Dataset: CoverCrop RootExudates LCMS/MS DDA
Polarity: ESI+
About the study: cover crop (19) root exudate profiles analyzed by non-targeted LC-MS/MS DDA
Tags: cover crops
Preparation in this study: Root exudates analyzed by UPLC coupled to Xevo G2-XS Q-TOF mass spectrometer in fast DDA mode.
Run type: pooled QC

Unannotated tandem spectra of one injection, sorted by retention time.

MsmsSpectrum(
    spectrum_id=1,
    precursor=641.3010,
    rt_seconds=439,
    ions={102.020: 10, 113.065: 20, 125.102: 13, 173.060: 11, 235.137: 14, 257.140: 11, 264.125: 14, 391.091: 11, 407.196: 11, 413.252: 12, 420.213: 9, 420.712: 14, 434.260: 12, 467.224: 11, 489.010: 13, 535.445: 17, 537.155: 12, 559.117: 100, 560.299: 22, 564.175: 10, 595.303: 14, 595.641: 12, 603.346: 10, 613.311: 11, 624.301: 32, 633.360: 10, 635.455: 17, 635.647: 12}
)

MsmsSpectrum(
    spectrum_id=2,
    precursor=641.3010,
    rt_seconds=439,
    ions={84.085: 3, 189.076: 2, 247.113: 3, 262.777: 3, 291.169: 2, 313.157: 3, 331.183: 4, 356.205: 3, 400.221: 2, 419.207: 2, 422.171: 3, 437.218: 5, 446.250: 3, 454.209: 3, 483.130: 2, 490.279: 4, 526.203: 2, 559.120: 13, 560.109: 4, 579.331: 7, 595.304: 5, 598.359: 3, 598.386: 3, 601.223: 4, 602.083: 2, 611.354: 3, 612.341: 7, 641.309: 100}
)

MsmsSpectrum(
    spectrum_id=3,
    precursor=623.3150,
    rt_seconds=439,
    ions={111.052: 40, 111.083: 37, 137.067: 28, 167.041: 31, 180.110: 75, 185.057: 22, 209.079: 32, 232.946: 25, 332.169: 23, 337.170: 29, 367.182: 29, 383.198: 25, 458.239: 22, 503.764: 28, 516.261: 26, 520.019: 23, 525.331: 37, 525.368: 34, 537.122: 100, 537.146: 66, 541.122: 33, 543.150: 50, 582.131: 26, 593.848: 29, 594.311: 47, 595.320: 26, 597.311: 27, 605.899: 29}
)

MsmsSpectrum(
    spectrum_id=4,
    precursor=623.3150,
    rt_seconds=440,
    ions={217.172: 27, 227.129: 44, 260.162: 36, 266.213: 27, 367.181: 24, 395.691: 26, 400.108: 35, 413.231: 27, 414.655: 34, 457.161: 24, 465.271: 53, 475.209: 27, 517.933: 51, 518.786: 24, 531.297: 27, 537.130: 83, 541.125: 35, 543.098: 40, 565.129: 31, 576.239: 27, 578.279: 35, 582.110: 34, 583.132: 31, 588.321: 34, 594.311: 100, 606.349: 31, 606.407: 30, 611.414: 25}
)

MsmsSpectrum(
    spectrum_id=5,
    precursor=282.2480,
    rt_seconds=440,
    ions={71.010: 70, 79.054: 53, 112.115: 87, 114.099: 64, 115.051: 60, 115.058: 45, 116.055: 49, 116.975: 68, 117.072: 53, 119.053: 49, 121.109: 94, 130.087: 66, 134.061: 47, 134.096: 51, 137.071: 51, 157.110: 64, 166.070: 60, 183.118: 60, 186.130: 51, 193.117: 55, 198.128: 98, 200.112: 49, 208.112: 47, 210.125: 51, 216.087: 100, 222.126: 55, 224.100: 62, 266.054: 51}
)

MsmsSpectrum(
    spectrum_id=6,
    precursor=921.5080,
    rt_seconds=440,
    ions={112.112: 2, 247.912: 2, 303.111: 2, 327.221: 2, 387.214: 1, 401.334: 3, 424.461: 1, 441.193: 1, 493.215: 1, 512.170: 5, 528.277: 1, 530.138: 3, 543.144: 2, 545.132: 1, 581.074: 2, 672.271: 1, 680.497: 1, 705.255: 2, 733.273: 2, 736.526: 2, 794.697: 2, 822.322: 5, 851.313: 2, 863.214: 1, 877.464: 1, 880.225: 2, 880.260: 2, 921.511: 100}
)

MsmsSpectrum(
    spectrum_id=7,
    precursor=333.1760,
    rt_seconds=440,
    ions={96.043: 13, 96.048: 9, 109.099: 7, 110.062: 11, 124.061: 8, 149.037: 7, 152.097: 8, 152.108: 36, 159.121: 8, 178.127: 9, 191.183: 6, 195.089: 5, 205.181: 5, 206.188: 5, 213.094: 7, 223.046: 6, 227.146: 5, 227.163: 5, 233.203: 5, 234.187: 100, 235.186: 9, 236.150: 5, 251.209: 6, 252.139: 10, 291.195: 5, 292.194: 7, 315.222: 6, 316.193: 6}
)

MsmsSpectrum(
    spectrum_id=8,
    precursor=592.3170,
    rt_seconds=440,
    ions={133.089: 21, 139.073: 16, 171.102: 12, 207.074: 39, 213.111: 58, 222.123: 12, 227.126: 24, 227.135: 100, 261.201: 15, 283.114: 14, 365.212: 12, 369.202: 15, 370.192: 15, 383.201: 50, 383.223: 29, 384.205: 16, 387.197: 35, 387.220: 27, 401.220: 62, 402.222: 11, 437.188: 15, 521.293: 15, 524.792: 11, 539.302: 22, 540.285: 15, 557.306: 34, 583.867: 19, 592.326: 48}
)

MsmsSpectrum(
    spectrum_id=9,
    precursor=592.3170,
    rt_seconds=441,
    ions={83.086: 12, 125.092: 10, 139.077: 14, 149.030: 13, 171.107: 21, 177.114: 10, 200.106: 11, 213.116: 100, 227.125: 43, 227.138: 19, 251.161: 10, 321.718: 11, 383.216: 19, 384.206: 10, 387.206: 84, 388.201: 11, 401.227: 38, 412.242: 9, 415.229: 23, 465.197: 10, 469.294: 14, 511.924: 21, 521.282: 11, 539.286: 44, 557.311: 28, 558.293: 16, 574.284: 10, 592.312: 12}
)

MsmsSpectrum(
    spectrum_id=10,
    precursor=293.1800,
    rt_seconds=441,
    ions={77.041: 75, 79.054: 92, 81.070: 70, 84.962: 56, 91.058: 100, 97.063: 45, 119.089: 44, 129.072: 75, 129.080: 75, 131.090: 55, 133.029: 59, 133.094: 47, 137.100: 70, 141.128: 44, 145.105: 69, 149.100: 42, 152.110: 53, 152.121: 64, 159.120: 47, 161.134: 56, 165.120: 70, 170.121: 83, 173.129: 48, 205.163: 59, 210.094: 45, 237.159: 44, 238.159: 66, 275.140: 52}
)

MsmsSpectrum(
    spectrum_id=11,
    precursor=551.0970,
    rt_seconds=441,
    ions={112.117: 17, 149.016: 10, 179.028: 21, 179.038: 36, 207.066: 63, 208.068: 20, 214.119: 8, 221.085: 9, 229.049: 100, 230.044: 12, 230.053: 12, 245.139: 16, 254.070: 9, 287.146: 9, 303.168: 9, 346.138: 11, 348.326: 11, 402.190: 13, 437.231: 9, 438.228: 13, 441.253: 15, 453.219: 11, 453.269: 9, 466.192: 13, 478.181: 9, 493.391: 9, 511.156: 32, 515.300: 10}
)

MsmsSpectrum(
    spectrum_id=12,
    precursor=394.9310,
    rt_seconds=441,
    ions={100.114: 19, 109.066: 19, 122.090: 20, 135.099: 23, 141.078: 33, 144.086: 34, 185.065: 18, 201.156: 25, 225.055: 37, 229.161: 28, 233.159: 28, 239.094: 19, 240.069: 27, 240.082: 100, 248.175: 18, 252.132: 27, 261.920: 39, 267.069: 43, 299.199: 49, 322.130: 28, 335.214: 21, 339.000: 19, 354.197: 26, 366.980: 18, 377.213: 21, 378.263: 21, 378.954: 25, 379.974: 35}
)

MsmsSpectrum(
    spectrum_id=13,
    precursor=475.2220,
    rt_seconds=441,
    ions={105.070: 32, 107.076: 38, 167.109: 100, 191.076: 36, 207.113: 31, 207.129: 36, 223.059: 33, 237.116: 48, 239.132: 39, 266.807: 46, 277.168: 31, 286.913: 44, 306.214: 30, 325.253: 31, 331.218: 33, 341.105: 46, 345.202: 52, 348.241: 33, 348.432: 38, 364.269: 40, 367.133: 32, 397.198: 40, 411.313: 55, 415.221: 61, 415.272: 50, 415.315: 39, 431.372: 71, 457.267: 45}
)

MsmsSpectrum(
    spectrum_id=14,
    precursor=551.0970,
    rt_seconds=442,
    ions={99.051: 40, 144.078: 25, 149.024: 26, 179.029: 35, 179.039: 23, 201.100: 12, 207.065: 51, 208.060: 13, 220.092: 14, 229.043: 75, 229.057: 69, 230.039: 15, 242.162: 11, 352.992: 12, 353.006: 15, 370.108: 12, 395.080: 21, 411.035: 25, 413.124: 15, 414.147: 17, 452.183: 17, 468.811: 14, 470.777: 11, 491.276: 18, 505.256: 15, 511.158: 100, 530.762: 14, 533.298: 14}
)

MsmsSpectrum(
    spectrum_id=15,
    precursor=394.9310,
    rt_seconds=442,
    ions={95.087: 18, 105.073: 30, 112.108: 28, 132.058: 26, 149.022: 25, 167.052: 24, 168.043: 19, 201.170: 40, 204.983: 31, 222.110: 19, 229.167: 21, 240.080: 55, 240.094: 19, 258.144: 24, 261.921: 24, 267.062: 22, 268.072: 42, 268.083: 33, 269.130: 34, 276.940: 19, 313.197: 24, 314.228: 21, 317.211: 25, 355.196: 36, 361.245: 19, 377.266: 22, 379.956: 100, 392.009: 24}
)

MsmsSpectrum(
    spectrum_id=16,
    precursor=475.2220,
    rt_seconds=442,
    ions={91.063: 39, 112.116: 66, 156.111: 69, 166.131: 48, 176.086: 37, 189.164: 73, 191.073: 54, 192.069: 42, 209.089: 42, 223.079: 39, 227.135: 49, 255.088: 48, 267.165: 73, 269.098: 42, 270.087: 40, 288.122: 37, 289.142: 39, 300.166: 45, 346.108: 55, 356.271: 42, 377.232: 39, 377.274: 69, 393.164: 85, 393.297: 39, 419.255: 46, 439.296: 42, 458.232: 48, 464.144: 100}
)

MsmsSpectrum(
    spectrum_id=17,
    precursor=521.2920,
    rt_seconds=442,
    ions={150.028: 30, 163.076: 26, 205.109: 27, 212.091: 58, 235.100: 48, 239.188: 31, 246.897: 27, 264.158: 36, 287.123: 36, 292.189: 58, 319.248: 57, 334.246: 30, 338.135: 33, 343.196: 30, 352.796: 29, 365.270: 40, 381.172: 36, 393.165: 29, 398.374: 30, 415.254: 41, 442.170: 35, 459.256: 27, 462.259: 100, 475.266: 35, 486.375: 64, 503.215: 32, 504.336: 52, 506.305: 29}
)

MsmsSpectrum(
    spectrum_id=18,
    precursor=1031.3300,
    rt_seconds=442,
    ions={123.078: 3, 351.204: 2, 394.033: 3, 457.132: 3, 465.201: 3, 497.244: 7, 511.165: 25, 512.156: 10, 512.176: 7, 543.146: 100, 544.142: 5, 544.167: 3, 607.309: 4, 631.342: 3, 691.372: 4, 698.763: 4, 807.437: 4, 878.518: 3, 916.484: 4, 929.854: 3, 935.770: 3, 938.217: 3, 961.724: 5, 989.144: 3, 989.197: 3, 997.605: 3, 1013.605: 3, 1031.320: 33}
)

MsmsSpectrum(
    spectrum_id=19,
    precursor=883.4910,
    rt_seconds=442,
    ions={92.945: 80, 133.086: 82, 149.032: 100, 209.147: 51, 219.183: 39, 257.138: 39, 301.153: 56, 311.157: 36, 385.152: 70, 394.198: 36, 397.185: 36, 444.061: 62, 543.141: 78, 557.081: 59, 558.638: 38, 582.155: 48, 658.221: 44, 677.365: 51, 706.297: 49, 769.284: 36, 801.279: 48, 818.515: 51, 838.199: 39, 839.772: 64, 847.464: 38, 866.370: 39, 867.269: 43, 873.269: 38}
)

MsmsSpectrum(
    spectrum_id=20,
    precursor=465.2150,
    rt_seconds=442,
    ions={81.074: 40, 108.062: 52, 127.114: 32, 157.107: 83, 171.103: 60, 178.048: 32, 203.113: 49, 207.072: 33, 228.125: 33, 235.151: 41, 250.140: 30, 266.117: 43, 267.102: 34, 267.136: 43, 305.233: 34, 330.175: 34, 350.146: 63, 375.091: 88, 403.276: 32, 404.244: 34, 408.221: 37, 422.841: 32, 430.346: 32, 436.697: 100, 443.337: 34, 447.350: 48, 448.316: 76, 452.268: 34}
)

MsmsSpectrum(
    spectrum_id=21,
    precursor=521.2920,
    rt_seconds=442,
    ions={125.060: 29, 139.075: 10, 145.101: 13, 161.095: 9, 175.011: 12, 188.079: 9, 210.108: 21, 221.042: 10, 221.087: 10, 235.060: 10, 261.048: 12, 264.155: 11, 265.213: 12, 290.162: 10, 292.175: 9, 327.090: 21, 362.159: 9, 364.224: 8, 380.066: 16, 385.137: 10, 399.324: 9, 409.200: 16, 414.135: 9, 440.145: 9, 485.279: 9, 503.322: 10, 504.335: 10, 521.289: 100}
)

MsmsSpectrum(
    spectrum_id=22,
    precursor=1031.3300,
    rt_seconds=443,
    ions={316.264: 4, 358.103: 4, 511.149: 10, 511.170: 5, 511.241: 4, 512.155: 6, 525.140: 4, 542.291: 5, 543.146: 100, 544.120: 4, 544.169: 20, 544.263: 5, 545.149: 7, 577.624: 3, 604.272: 4, 629.751: 4, 772.746: 4, 833.405: 4, 835.808: 4, 845.989: 4, 897.996: 4, 918.478: 6, 919.622: 6, 944.491: 4, 992.388: 4, 1014.069: 4, 1014.648: 4, 1031.319: 80}
)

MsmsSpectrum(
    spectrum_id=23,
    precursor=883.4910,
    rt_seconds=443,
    ions={178.108: 5, 189.129: 4, 204.067: 7, 239.114: 6, 396.236: 7, 485.064: 3, 492.166: 3, 531.150: 3, 543.136: 3, 543.239: 5, 571.083: 3, 575.420: 4, 575.844: 4, 597.280: 6, 603.657: 3, 623.252: 3, 623.839: 4, 647.323: 4, 674.360: 3, 693.284: 4, 785.433: 4, 790.256: 3, 799.847: 5, 811.892: 4, 842.250: 5, 857.132: 3, 864.688: 5, 883.480: 100}
)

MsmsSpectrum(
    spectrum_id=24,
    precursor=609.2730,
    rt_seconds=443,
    ions={112.117: 26, 143.116: 52, 149.023: 25, 183.130: 47, 202.870: 32, 207.071: 46, 347.078: 31, 350.145: 33, 361.160: 33, 387.653: 30, 401.194: 26, 401.245: 26, 410.995: 43, 412.222: 30, 421.192: 48, 423.204: 59, 435.202: 82, 453.127: 30, 456.713: 48, 464.224: 26, 469.198: 100, 469.215: 78, 484.189: 44, 524.768: 50, 560.185: 32, 563.272: 34, 568.154: 53, 592.780: 32}
)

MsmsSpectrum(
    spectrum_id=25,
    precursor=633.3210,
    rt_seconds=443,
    ions={133.085: 7, 140.062: 7, 183.181: 10, 203.152: 7, 207.068: 12, 217.069: 8, 228.159: 8, 242.226: 12, 276.100: 7, 330.137: 7, 346.194: 7, 370.302: 16, 396.179: 7, 403.059: 9, 419.130: 7, 541.765: 7, 551.022: 7, 553.301: 13, 554.362: 7, 560.702: 7, 561.287: 15, 565.142: 9, 587.315: 7, 589.163: 8, 592.192: 7, 599.337: 8, 624.866: 8, 633.319: 100}
)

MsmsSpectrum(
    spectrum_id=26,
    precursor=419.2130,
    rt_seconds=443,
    ions={106.070: 10, 133.101: 18, 137.061: 20, 153.002: 13, 174.105: 13, 180.147: 10, 189.103: 12, 210.161: 15, 229.049: 20, 238.136: 13, 246.226: 16, 266.140: 35, 274.205: 10, 274.220: 13, 275.129: 12, 284.167: 17, 296.065: 11, 302.217: 27, 306.248: 10, 320.227: 100, 321.232: 13, 338.233: 16, 338.244: 11, 346.180: 19, 367.269: 11, 388.181: 12, 399.660: 18, 419.208: 18}
)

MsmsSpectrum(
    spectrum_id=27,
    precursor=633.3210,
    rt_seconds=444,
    ions={127.080: 52, 139.082: 39, 155.067: 46, 164.123: 52, 184.074: 100, 217.121: 55, 231.866: 41, 234.129: 94, 235.022: 38, 236.024: 48, 239.102: 46, 245.111: 67, 276.235: 52, 305.088: 48, 329.188: 62, 355.219: 39, 361.273: 54, 398.265: 99, 401.222: 58, 402.126: 64, 452.976: 42, 518.129: 52, 536.294: 39, 559.727: 39, 573.272: 48, 581.819: 55, 611.803: 45, 624.295: 45}
)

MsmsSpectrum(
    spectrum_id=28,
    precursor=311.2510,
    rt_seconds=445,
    ions={70.066: 100, 105.047: 3, 105.073: 4, 112.087: 25, 112.094: 14, 113.087: 3, 123.081: 4, 131.084: 3, 142.173: 5, 145.051: 3, 149.064: 3, 155.092: 3, 161.049: 2, 174.965: 3, 174.985: 3, 185.087: 4, 189.000: 2, 189.013: 4, 195.061: 4, 196.130: 2, 230.057: 4, 232.129: 2, 244.112: 2, 252.143: 3, 266.199: 4, 271.159: 3, 295.256: 3, 311.252: 6}
)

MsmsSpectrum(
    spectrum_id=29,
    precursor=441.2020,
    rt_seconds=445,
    ions={95.095: 67, 100.040: 67, 102.058: 51, 112.120: 49, 119.088: 49, 156.102: 92, 163.116: 49, 165.026: 51, 166.100: 57, 217.198: 86, 232.172: 100, 233.182: 49, 240.908: 55, 271.196: 51, 282.222: 73, 286.175: 57, 288.147: 59, 298.099: 49, 315.174: 57, 335.025: 94, 348.820: 53, 359.137: 51, 381.205: 85, 393.337: 80, 405.191: 57, 423.192: 82, 424.239: 57, 441.195: 83}
)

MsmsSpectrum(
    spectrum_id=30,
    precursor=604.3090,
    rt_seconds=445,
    ions={114.060: 41, 116.112: 46, 166.100: 32, 190.085: 36, 213.118: 43, 227.125: 100, 241.150: 35, 281.145: 31, 295.116: 39, 330.136: 31, 357.204: 39, 359.197: 31, 373.234: 49, 380.925: 33, 383.210: 59, 393.360: 60, 399.193: 43, 399.213: 65, 435.222: 39, 439.675: 43, 511.784: 38, 522.183: 35, 543.328: 31, 547.344: 37, 565.135: 90, 570.297: 40, 570.321: 63, 586.315: 41}
)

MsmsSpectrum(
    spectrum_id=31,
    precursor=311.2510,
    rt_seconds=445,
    ions={70.065: 100, 71.070: 3, 71.075: 4, 79.056: 4, 81.033: 3, 93.075: 2, 95.056: 3, 107.052: 3, 112.086: 25, 112.093: 12, 117.073: 4, 121.107: 4, 127.083: 3, 189.000: 3, 200.198: 5, 204.986: 2, 208.113: 3, 209.124: 4, 211.049: 2, 213.091: 2, 225.110: 3, 225.146: 3, 227.011: 3, 239.158: 3, 243.102: 3, 250.135: 4, 276.987: 3, 294.256: 4}
)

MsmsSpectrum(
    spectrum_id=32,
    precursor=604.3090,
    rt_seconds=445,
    ions={116.113: 9, 135.084: 14, 213.124: 8, 227.126: 10, 228.127: 11, 243.116: 10, 262.117: 10, 265.109: 11, 293.124: 11, 328.128: 10, 360.224: 17, 381.201: 9, 383.216: 14, 392.225: 8, 399.204: 20, 402.281: 8, 461.248: 9, 470.097: 8, 505.297: 12, 523.120: 10, 557.305: 17, 560.329: 8, 565.140: 46, 569.290: 16, 569.311: 29, 575.332: 9, 587.271: 19, 604.311: 100}
)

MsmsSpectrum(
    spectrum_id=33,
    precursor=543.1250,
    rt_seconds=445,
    ions={83.069: 41, 112.117: 25, 117.089: 37, 138.134: 34, 153.057: 24, 158.078: 25, 175.112: 28, 175.137: 37, 211.115: 29, 230.125: 26, 261.144: 25, 272.046: 24, 279.122: 60, 291.174: 30, 297.097: 25, 297.989: 36, 312.200: 26, 369.236: 41, 379.216: 43, 383.209: 29, 427.037: 24, 445.321: 32, 453.173: 25, 486.218: 27, 498.200: 35, 507.287: 25, 507.770: 100, 534.276: 32}
)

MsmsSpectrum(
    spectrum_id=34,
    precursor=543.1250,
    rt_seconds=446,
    ions={100.113: 33, 103.083: 30, 117.090: 45, 133.087: 25, 166.124: 22, 173.130: 21, 182.089: 21, 223.151: 20, 247.137: 18, 256.275: 18, 263.202: 34, 265.114: 52, 273.176: 22, 279.002: 19, 288.194: 28, 288.204: 27, 307.219: 19, 404.197: 21, 455.274: 41, 488.773: 21, 489.242: 57, 498.249: 50, 499.717: 100, 503.213: 32, 508.294: 39, 514.291: 25, 526.211: 21, 539.662: 36}
)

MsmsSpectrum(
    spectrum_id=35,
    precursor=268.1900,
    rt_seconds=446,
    ions={69.071: 16, 79.049: 21, 81.071: 100, 83.087: 39, 93.073: 35, 95.090: 22, 99.081: 15, 100.115: 23, 103.053: 23, 107.092: 18, 109.100: 26, 121.099: 13, 121.105: 24, 123.089: 19, 123.119: 70, 124.991: 13, 125.105: 18, 135.082: 43, 163.149: 15, 166.051: 29, 186.009: 15, 199.126: 23, 208.113: 14, 209.136: 16, 223.125: 15, 238.163: 23, 239.169: 25, 254.060: 15}
)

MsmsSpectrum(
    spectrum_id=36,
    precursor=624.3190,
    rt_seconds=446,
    ions={205.095: 21, 210.114: 18, 211.099: 20, 240.095: 24, 362.186: 18, 371.212: 20, 436.233: 100, 437.212: 32, 437.226: 53, 497.294: 22, 577.251: 16, 580.942: 17, 602.852: 15, 603.838: 17}
)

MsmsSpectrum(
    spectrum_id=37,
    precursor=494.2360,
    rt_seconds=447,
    ions={89.059: 48, 91.055: 39, 105.077: 40, 153.169: 40, 155.071: 34, 158.069: 45, 206.087: 43, 233.121: 48, 242.043: 35, 251.135: 44, 265.108: 37, 265.120: 46, 275.212: 38, 289.203: 38, 303.191: 46, 318.668: 61, 336.185: 54, 340.162: 38, 353.293: 39, 376.273: 40, 379.105: 78, 389.050: 44, 403.233: 38, 430.835: 38, 437.136: 49, 437.161: 100, 437.223: 49, 448.259: 35}
)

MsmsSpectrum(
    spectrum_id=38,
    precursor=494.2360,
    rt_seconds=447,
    ions={89.061: 79, 105.076: 91, 112.110: 50, 133.105: 57, 164.121: 57, 179.117: 60, 200.166: 74, 201.009: 74, 213.074: 48, 213.120: 72, 222.152: 64, 267.162: 48, 270.144: 83, 274.165: 48, 286.156: 48, 307.131: 57, 309.167: 58, 313.155: 53, 323.186: 48, 323.235: 57, 328.242: 55, 433.304: 50, 434.260: 53, 437.142: 76, 448.245: 57, 481.285: 83, 485.270: 52, 494.236: 100}
)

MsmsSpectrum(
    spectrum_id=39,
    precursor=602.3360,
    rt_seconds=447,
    ions={125.097: 4, 135.079: 6, 142.124: 5, 152.107: 7, 153.088: 8, 170.113: 39, 170.123: 36, 171.101: 12, 171.118: 5, 188.115: 6, 188.130: 7, 227.126: 31, 227.139: 19, 228.134: 5, 245.136: 11, 396.232: 10, 396.255: 18, 397.224: 38, 398.218: 12, 398.247: 3, 414.250: 100, 415.239: 38, 416.236: 4, 549.301: 4, 566.334: 19, 567.325: 7, 584.341: 6, 584.362: 11}
)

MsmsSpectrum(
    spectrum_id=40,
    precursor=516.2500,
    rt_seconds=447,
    ions={89.062: 12, 100.112: 11, 191.106: 20, 196.112: 33, 211.087: 12, 214.161: 11, 229.111: 21, 230.120: 16, 238.259: 10, 244.168: 10, 252.141: 23, 261.149: 15, 281.110: 11, 291.861: 11, 327.151: 11, 373.997: 11, 391.242: 11, 400.221: 13, 405.148: 16, 417.273: 11, 424.115: 23, 433.675: 17, 475.201: 13, 487.252: 20, 487.750: 25, 492.310: 11, 507.779: 16, 516.250: 100}
)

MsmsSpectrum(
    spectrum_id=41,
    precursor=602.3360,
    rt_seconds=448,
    ions={124.111: 7, 125.093: 6, 152.107: 19, 152.113: 6, 153.090: 9, 170.120: 97, 171.100: 11, 171.123: 10, 184.137: 6, 188.123: 6, 227.128: 94, 228.148: 13, 244.150: 8, 340.225: 6, 379.216: 6, 396.237: 25, 396.251: 7, 397.222: 42, 398.234: 7, 414.250: 100, 415.220: 13, 415.238: 58, 416.246: 9, 549.315: 11, 566.338: 37, 567.319: 11, 584.350: 13, 586.331: 6}
)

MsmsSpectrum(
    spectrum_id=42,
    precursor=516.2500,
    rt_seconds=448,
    ions={119.089: 31, 138.063: 29, 167.114: 26, 175.148: 24, 193.050: 25, 207.065: 35, 219.145: 27, 251.086: 30, 261.134: 38, 269.235: 29, 274.139: 48, 303.195: 34, 309.838: 27, 322.181: 33, 347.192: 25, 353.005: 34, 362.140: 29, 377.090: 39, 385.286: 53, 417.122: 48, 418.244: 37, 421.118: 25, 434.344: 27, 436.323: 31, 456.944: 35, 494.273: 36, 498.311: 71, 508.288: 100}
)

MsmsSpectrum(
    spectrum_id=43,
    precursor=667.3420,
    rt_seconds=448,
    ions={112.120: 4, 113.076: 4, 139.081: 2, 163.088: 3, 193.053: 7, 310.118: 2, 324.186: 3, 355.193: 3, 356.127: 2, 465.255: 2, 471.170: 3, 491.362: 4, 499.195: 2, 503.740: 2, 520.600: 3, 542.282: 2, 544.274: 3, 551.300: 2, 561.954: 3, 577.717: 3, 601.634: 5, 608.276: 2, 627.111: 3, 631.305: 2, 635.305: 3, 653.004: 5, 654.868: 2, 667.351: 100}
)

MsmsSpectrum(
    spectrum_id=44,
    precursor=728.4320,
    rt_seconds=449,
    ions={171.148: 12, 215.130: 100, 216.131: 27, 224.173: 8, 259.160: 21, 303.179: 9, 303.189: 13, 304.192: 13, 341.149: 13, 371.885: 16, 391.236: 21, 470.828: 13, 473.278: 26, 489.141: 14, 517.293: 17, 545.238: 9, 554.297: 11, 581.294: 12, 581.391: 15, 604.533: 11, 606.335: 9, 642.363: 11, 643.862: 9, 646.285: 11, 649.384: 14, 666.189: 9, 675.379: 23, 693.403: 70}
)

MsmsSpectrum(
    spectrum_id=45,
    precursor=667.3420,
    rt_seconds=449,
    ions={112.111: 82, 149.028: 50, 163.034: 29, 207.074: 48, 218.135: 64, 229.141: 39, 257.162: 36, 265.111: 100, 275.199: 41, 361.091: 63, 431.218: 35, 438.223: 46, 499.187: 41, 546.056: 49, 568.257: 43, 569.232: 35, 569.300: 55, 573.810: 29, 582.102: 50, 625.716: 29, 626.185: 45, 627.120: 54, 633.239: 52, 638.341: 52, 648.856: 33, 649.321: 49, 650.301: 57, 651.328: 30}
)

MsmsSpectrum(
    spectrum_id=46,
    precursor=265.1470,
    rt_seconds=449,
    ions={83.045: 10, 85.026: 11, 91.054: 12, 95.085: 22, 97.066: 15, 109.053: 10, 112.116: 24, 113.022: 13, 116.105: 10, 122.023: 10, 149.015: 15, 149.027: 100, 151.008: 14, 152.987: 17, 165.075: 21, 178.972: 10, 189.067: 14, 193.090: 11, 206.118: 10, 207.075: 10, 218.994: 16, 223.103: 10, 223.146: 34, 224.102: 12, 237.118: 12, 247.055: 39, 248.061: 24, 248.076: 46}
)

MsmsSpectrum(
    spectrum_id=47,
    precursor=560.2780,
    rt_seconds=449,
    ions={69.042: 40, 133.090: 24, 135.109: 23, 165.098: 39, 233.094: 29, 272.152: 24, 317.188: 29, 348.852: 42, 353.232: 21, 391.155: 31, 411.831: 46, 429.249: 52, 472.224: 21, 472.261: 35, 480.345: 29, 482.222: 32, 494.908: 22, 506.314: 27, 520.195: 22, 531.272: 36, 531.283: 83, 531.770: 41, 531.783: 23, 544.213: 43, 551.293: 100, 551.341: 21, 551.788: 39, 551.929: 30}
)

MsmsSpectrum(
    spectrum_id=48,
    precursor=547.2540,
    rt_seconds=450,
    ions={89.062: 86, 121.070: 70, 133.096: 59, 152.120: 45, 175.075: 45, 182.120: 55, 183.151: 58, 240.064: 78, 247.177: 43, 265.116: 75, 272.126: 48, 282.108: 51, 305.145: 100, 319.151: 48, 326.098: 55, 332.198: 41, 355.098: 39, 395.069: 49, 413.210: 38, 416.244: 38, 417.799: 39, 433.154: 62, 449.220: 38, 491.207: 51, 503.264: 70, 506.226: 62, 524.301: 39, 529.281: 77}
)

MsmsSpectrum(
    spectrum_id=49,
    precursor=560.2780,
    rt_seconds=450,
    ions={90.061: 18, 100.113: 18, 112.120: 22, 124.104: 36, 139.118: 21, 205.125: 19, 224.253: 23, 268.201: 23, 270.132: 31, 303.175: 20, 373.046: 25, 426.312: 23, 437.749: 19, 441.230: 23, 460.216: 21, 465.262: 19, 488.741: 18, 510.397: 23, 515.213: 19, 515.290: 45, 516.329: 28, 516.348: 24, 521.091: 31, 527.721: 44, 531.282: 53, 543.272: 27, 551.303: 25, 551.791: 100}
)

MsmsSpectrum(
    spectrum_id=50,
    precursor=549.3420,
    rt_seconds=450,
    ions={121.102: 46, 139.084: 28, 169.107: 29, 207.073: 100, 208.075: 51, 229.094: 35, 245.198: 52, 345.163: 97, 366.353: 32, 368.374: 43, 382.172: 46, 399.112: 30, 408.223: 36, 411.259: 40, 420.285: 37, 421.126: 53, 422.244: 37, 426.730: 41, 437.232: 29, 446.280: 28, 450.877: 36, 486.236: 38, 496.293: 33, 504.268: 30, 532.286: 54, 533.255: 36, 534.986: 32, 541.783: 30}
)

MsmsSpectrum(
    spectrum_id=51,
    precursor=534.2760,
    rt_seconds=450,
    ions={121.071: 38, 135.082: 42, 144.078: 35, 184.083: 51, 185.144: 44, 222.047: 77, 247.178: 69, 252.234: 33, 263.130: 36, 265.114: 46, 295.188: 54, 302.225: 35, 307.170: 45, 323.048: 37, 393.181: 36, 411.093: 81, 430.245: 50, 434.257: 44, 441.274: 33, 465.188: 52, 488.131: 100, 494.280: 50, 494.320: 43, 506.255: 65, 506.771: 56, 509.292: 62, 515.768: 62, 526.271: 39}
)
